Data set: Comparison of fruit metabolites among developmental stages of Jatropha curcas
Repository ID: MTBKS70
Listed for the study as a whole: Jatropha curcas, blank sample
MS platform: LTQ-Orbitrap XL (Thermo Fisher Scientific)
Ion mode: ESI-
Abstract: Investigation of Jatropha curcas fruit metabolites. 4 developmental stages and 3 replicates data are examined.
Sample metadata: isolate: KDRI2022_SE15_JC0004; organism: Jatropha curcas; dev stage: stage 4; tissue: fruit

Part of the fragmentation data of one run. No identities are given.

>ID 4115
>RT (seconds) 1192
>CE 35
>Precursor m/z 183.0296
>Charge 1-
MZ,I(rel) (%)
123.979,85
167.969,100
//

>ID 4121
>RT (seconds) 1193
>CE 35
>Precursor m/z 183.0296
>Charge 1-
MZ,I(rel) (%)
124.003,85
167.992,100
//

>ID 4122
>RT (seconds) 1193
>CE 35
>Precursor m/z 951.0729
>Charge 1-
MZ,I(rel) (%)
932.221,7
932.827,100
//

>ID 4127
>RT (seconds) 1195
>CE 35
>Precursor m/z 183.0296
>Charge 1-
MZ,I(rel) (%)
123.984,93
168.004,100
//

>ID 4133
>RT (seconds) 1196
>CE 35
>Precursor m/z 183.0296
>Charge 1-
MZ,I(rel) (%)
124.019,85
167.962,100
//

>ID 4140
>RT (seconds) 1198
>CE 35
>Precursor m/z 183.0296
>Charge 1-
MZ,I(rel) (%)
124.049,99
168.029,100
//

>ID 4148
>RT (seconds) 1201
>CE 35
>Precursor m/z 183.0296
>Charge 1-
MZ,I(rel) (%)
123.991,85
167.962,100
//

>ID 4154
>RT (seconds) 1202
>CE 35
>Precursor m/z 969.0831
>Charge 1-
MZ,I(rel) (%)
301.091,46
405.072,5
435.304,9
478.792,4
496.816,12
574.859,10
605.227,10
633.061,65
634.004,4
667.149,9
681.049,7
707.179,5
754.918,31
817.072,25
836.939,7
850.926,25
866.846,4
877.039,32
879.011,5
880.732,5
893.098,4
894.943,52
906.863,42
915.273,7
924.909,57
932.349,7
933.035,9
950.727,100
//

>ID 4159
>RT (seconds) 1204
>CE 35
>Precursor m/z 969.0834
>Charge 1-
MZ,I(rel) (%)
300.970,47
463.232,5
579.303,5
590.986,5
633.050,31
634.000,10
634.828,5
649.089,9
666.930,10
707.040,7
710.996,7
721.096,7
725.115,7
736.870,8
754.884,22
799.192,7
816.869,11
837.125,9
849.047,4
851.106,11
862.804,10
866.836,11
876.994,40
878.468,8
880.929,5
884.115,7
889.022,6
894.982,63
906.735,31
907.357,10
911.146,4
914.675,8
924.879,89
932.825,11
947.153,7
950.765,100
//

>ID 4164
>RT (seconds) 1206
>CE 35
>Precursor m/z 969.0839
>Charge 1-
MZ,I(rel) (%)
301.089,39
334.938,6
435.197,12
445.066,5
453.011,5
462.986,6
464.834,4
575.040,5
632.653,38
633.263,11
666.843,9
710.450,4
711.076,17
754.852,10
755.470,6
798.657,5
816.775,16
851.054,23
867.178,6
875.167,4
877.006,29
879.223,4
881.096,10
894.939,70
906.892,100
914.612,5
923.804,5
924.664,79
928.823,7
932.750,7
950.885,79
//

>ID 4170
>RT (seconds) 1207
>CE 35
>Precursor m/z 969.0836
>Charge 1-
MZ,I(rel) (%)
301.072,26
404.982,5
409.314,12
425.208,4
435.319,5
453.114,6
478.765,5
575.036,6
623.197,7
633.202,27
635.041,7
711.119,5
736.948,5
754.934,28
777.175,4
789.263,5
816.894,7
835.297,4
837.017,10
851.157,15
862.645,6
876.893,29
879.070,5
880.866,12
888.934,6
894.898,42
896.724,13
906.844,36
924.907,79
932.804,19
947.520,7
950.884,100
//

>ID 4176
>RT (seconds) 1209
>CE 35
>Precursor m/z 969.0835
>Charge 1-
MZ,I(rel) (%)
301.034,12
633.112,13
681.284,4
711.018,8
755.007,20
817.285,5
850.907,16
877.146,5
878.848,12
881.056,8
888.743,5
894.963,18
906.792,25
915.411,5
924.315,8
924.997,100
950.758,37
//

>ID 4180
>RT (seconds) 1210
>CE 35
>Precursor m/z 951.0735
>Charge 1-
MZ,I(rel) (%)
932.851,100
//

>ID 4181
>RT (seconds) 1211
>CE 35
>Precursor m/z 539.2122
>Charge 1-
MZ,I(rel) (%)
343.157,4
491.103,100
//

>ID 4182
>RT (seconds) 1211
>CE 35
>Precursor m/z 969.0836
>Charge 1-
MZ,I(rel) (%)
301.261,7
343.214,6
710.550,5
755.184,8
762.830,5
816.796,13
851.154,5
875.122,6
876.853,13
878.313,7
880.890,26
894.776,15
906.908,31
908.507,8
924.809,100
938.669,12
950.925,55
//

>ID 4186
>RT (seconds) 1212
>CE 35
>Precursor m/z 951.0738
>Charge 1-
MZ,I(rel) (%)
932.818,100
//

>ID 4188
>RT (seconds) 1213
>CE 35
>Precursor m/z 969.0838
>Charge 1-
MZ,I(rel) (%)
289.919,10
301.268,8
483.235,13
575.064,7
587.032,26
602.026,7
634.825,7
667.805,7
697.025,8
709.848,5
711.161,11
744.220,10
754.919,40
767.238,7
817.023,6
830.790,16
845.289,8
853.430,8
866.910,11
874.880,12
876.954,10
879.001,11
880.570,14
881.337,5
889.032,8
894.569,35
904.676,19
906.814,31
919.189,8
924.704,100
925.338,39
932.761,33
950.289,45
951.012,99
//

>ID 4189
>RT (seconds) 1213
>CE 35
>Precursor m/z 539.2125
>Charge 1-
MZ,I(rel) (%)
343.209,4
491.183,100
//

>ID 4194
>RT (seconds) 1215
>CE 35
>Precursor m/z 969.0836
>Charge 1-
MZ,I(rel) (%)
301.104,34
317.193,17
409.259,17
465.256,11
483.078,6
633.376,13
635.177,16
667.217,10
668.054,5
711.057,35
766.594,10
772.885,6
798.926,16
816.879,31
822.683,10
862.936,12
875.109,4
891.323,5
894.898,6
905.102,15
907.181,5
909.850,4
914.823,35
918.757,16
924.926,100
939.510,16
946.033,9
950.939,56
//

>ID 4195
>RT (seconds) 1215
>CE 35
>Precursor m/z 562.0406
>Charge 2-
MZ,I(rel) (%)
353.145,58
383.065,24
443.201,75
454.889,19
459.081,12
459.830,4
473.115,100
481.129,9
484.892,4
485.614,4
488.915,5
493.783,4
503.070,21
514.813,5
539.865,14
543.249,6
545.270,8
552.472,4
553.137,13
//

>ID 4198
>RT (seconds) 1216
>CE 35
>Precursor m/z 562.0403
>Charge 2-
MZ,I(rel) (%)
353.116,33
383.161,27
399.190,15
413.161,4
443.123,61
455.174,14
459.030,7
460.262,5
473.133,100
481.004,10
482.950,7
499.485,4
503.355,29
515.056,6
518.103,6
527.262,5
539.915,9
545.071,23
548.190,6
553.045,37
//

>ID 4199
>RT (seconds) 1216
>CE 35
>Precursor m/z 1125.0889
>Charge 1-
MZ,I(rel) (%)
417.127,15
475.062,21
620.183,21
724.277,26
787.009,19
791.308,32
887.140,14
894.903,34
934.197,21
957.500,100
992.213,68
1000.551,15
1080.962,58
1094.071,19
1102.786,27
1106.788,64
//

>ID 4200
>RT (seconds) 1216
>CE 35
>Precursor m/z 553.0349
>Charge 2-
MZ,I(rel) (%)
391.188,8
457.132,9
458.224,20
463.136,60
466.044,31
466.931,4
471.222,10
472.172,54
480.010,31
485.034,77
493.967,100
494.626,7
507.139,9
516.066,35
517.060,6
522.020,8
522.999,11
530.022,10
531.062,5
535.042,13
538.992,16
543.997,57
786.980,5
820.842,10
912.848,4
930.798,10
938.650,8
//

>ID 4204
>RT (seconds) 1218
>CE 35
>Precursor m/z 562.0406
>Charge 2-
MZ,I(rel) (%)
240.877,6
334.852,11
353.227,44
365.065,8
383.192,19
417.158,5
442.360,9
443.212,45
452.880,5
459.348,12
466.213,6
471.261,5
473.114,100
481.003,35
494.024,16
499.390,5
503.247,10
513.328,5
517.945,11
538.896,13
540.312,12
543.934,6
545.352,14
552.927,59
//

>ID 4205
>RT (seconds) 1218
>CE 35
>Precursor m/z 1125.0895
MZ,I(rel) (%)
806.429,48
832.686,49
900.786,73
906.367,45
912.165,35
921.166,42
960.956,100
1035.316,39
1080.986,52
1088.897,31
1092.612,55
1106.160,66
1106.914,45
1107.518,31
//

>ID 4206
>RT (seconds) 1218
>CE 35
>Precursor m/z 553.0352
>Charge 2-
MZ,I(rel) (%)
457.179,9
458.120,12
463.064,53
466.040,45
471.062,8
472.051,47
480.002,25
484.980,68
493.979,100
507.020,8
516.010,27
522.102,7
522.985,7
529.860,9
531.080,6
534.941,12
539.008,17
543.910,57
820.939,8
930.774,10
938.804,8
//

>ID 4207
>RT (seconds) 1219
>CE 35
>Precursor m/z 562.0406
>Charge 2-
MZ,I(rel) (%)
353.148,44
383.077,38
413.144,8
443.045,89
455.084,17
458.971,5
467.213,4
473.198,100
481.301,26
485.219,12
503.098,26
540.011,15
544.169,11
545.233,19
552.969,90
//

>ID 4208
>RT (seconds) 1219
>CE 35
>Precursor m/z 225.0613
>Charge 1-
MZ,I(rel) (%)
178.900,100
207.075,6
//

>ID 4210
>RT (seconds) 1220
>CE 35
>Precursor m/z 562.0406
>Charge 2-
MZ,I(rel) (%)
334.094,13
341.152,31
352.910,17
379.152,11
382.101,16
399.312,22
423.178,14
443.306,46
454.886,11
459.055,61
467.873,26
473.432,37
481.370,100
485.206,22
502.732,36
539.696,32
544.773,25
553.075,51
//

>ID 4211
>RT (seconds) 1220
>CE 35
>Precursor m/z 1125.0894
MZ,I(rel) (%)
709.075,29
740.885,34
885.102,79
886.743,32
923.046,32
953.165,48
1001.176,36
1006.964,100
1008.723,39
1019.079,20
1019.862,20
1020.772,29
1052.951,62
1075.207,60
1079.121,27
1081.118,27
1102.861,77
1106.786,20
//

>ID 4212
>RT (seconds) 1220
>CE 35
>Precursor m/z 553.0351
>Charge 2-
MZ,I(rel) (%)
452.175,5
457.043,7
458.102,22
463.048,62
465.982,47
470.996,10
472.101,55
479.936,28
480.938,4
484.985,85
493.877,100
507.031,9
516.049,33
517.112,6
521.995,7
522.958,8
529.976,13
531.101,6
534.976,13
538.944,18
544.011,68
786.902,5
820.856,9
912.855,4
930.753,11
938.678,8
//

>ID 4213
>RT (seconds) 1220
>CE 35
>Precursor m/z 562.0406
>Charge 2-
MZ,I(rel) (%)
353.156,38
383.086,25
413.170,7
443.065,73
455.099,11
458.823,5
459.561,5
466.192,7
473.104,92
480.991,26
494.179,13
503.025,19
503.636,5
540.167,31
543.886,9
544.951,21
552.882,100
553.585,48
//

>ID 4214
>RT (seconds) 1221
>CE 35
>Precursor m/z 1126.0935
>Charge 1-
MZ,I(rel) (%)
775.521,33
907.005,40
989.566,40
999.729,43
1021.838,47
1081.878,26
1107.744,100
//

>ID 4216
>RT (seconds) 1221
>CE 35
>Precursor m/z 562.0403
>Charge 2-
MZ,I(rel) (%)
353.475,19
368.064,9
383.387,55
418.000,14
443.025,88
459.490,22
472.907,51
481.046,100
503.143,65
515.687,8
540.533,85
545.052,17
552.996,13
//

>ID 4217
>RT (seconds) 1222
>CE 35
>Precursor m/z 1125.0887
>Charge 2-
MZ,I(rel) (%)
639.090,15
720.678,26
887.127,20
915.901,10
944.986,67
1007.025,29
1080.542,40
1081.171,26
1106.729,100
//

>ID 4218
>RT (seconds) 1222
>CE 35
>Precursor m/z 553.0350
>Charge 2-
MZ,I(rel) (%)
452.061,4
457.025,10
458.083,19
463.057,68
465.992,43
471.063,12
472.097,55
479.999,30
484.993,78
493.900,100
494.533,5
507.054,10
516.033,33
517.079,5
522.082,10
522.936,7
529.981,11
531.060,6
534.974,11
538.981,20
543.997,60
786.916,5
820.837,8
930.740,10
938.715,9
//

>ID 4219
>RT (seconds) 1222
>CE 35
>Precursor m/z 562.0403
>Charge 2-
MZ,I(rel) (%)
353.095,15
383.189,14
425.038,5
443.136,57
455.059,5
456.107,4
458.951,6
466.139,12
473.163,52
481.190,28
485.069,6
494.028,6
503.127,20
540.160,23
544.235,12
545.184,13
553.166,100
//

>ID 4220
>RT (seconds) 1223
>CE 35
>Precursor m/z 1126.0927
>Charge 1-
MZ,I(rel) (%)
385.810,36
457.213,100
526.620,79
540.512,18
874.018,89
906.621,24
945.684,84
973.788,69
981.795,88
1021.930,35
1081.765,35
1106.705,32
1107.379,80
1108.126,37
//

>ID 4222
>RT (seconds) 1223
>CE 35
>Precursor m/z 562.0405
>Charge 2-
MZ,I(rel) (%)
383.193,8
400.332,14
412.917,11
443.113,12
466.038,42
473.357,34
480.927,12
494.033,13
502.961,14
532.013,17
540.118,100
545.159,9
552.911,84
//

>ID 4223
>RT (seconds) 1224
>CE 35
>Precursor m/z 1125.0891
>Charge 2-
MZ,I(rel) (%)
618.843,49
775.378,25
878.618,17
970.765,13
989.133,17
1035.313,37
1046.679,41
1074.642,37
1080.871,93
1088.647,27
1106.905,100
1693.348,27
//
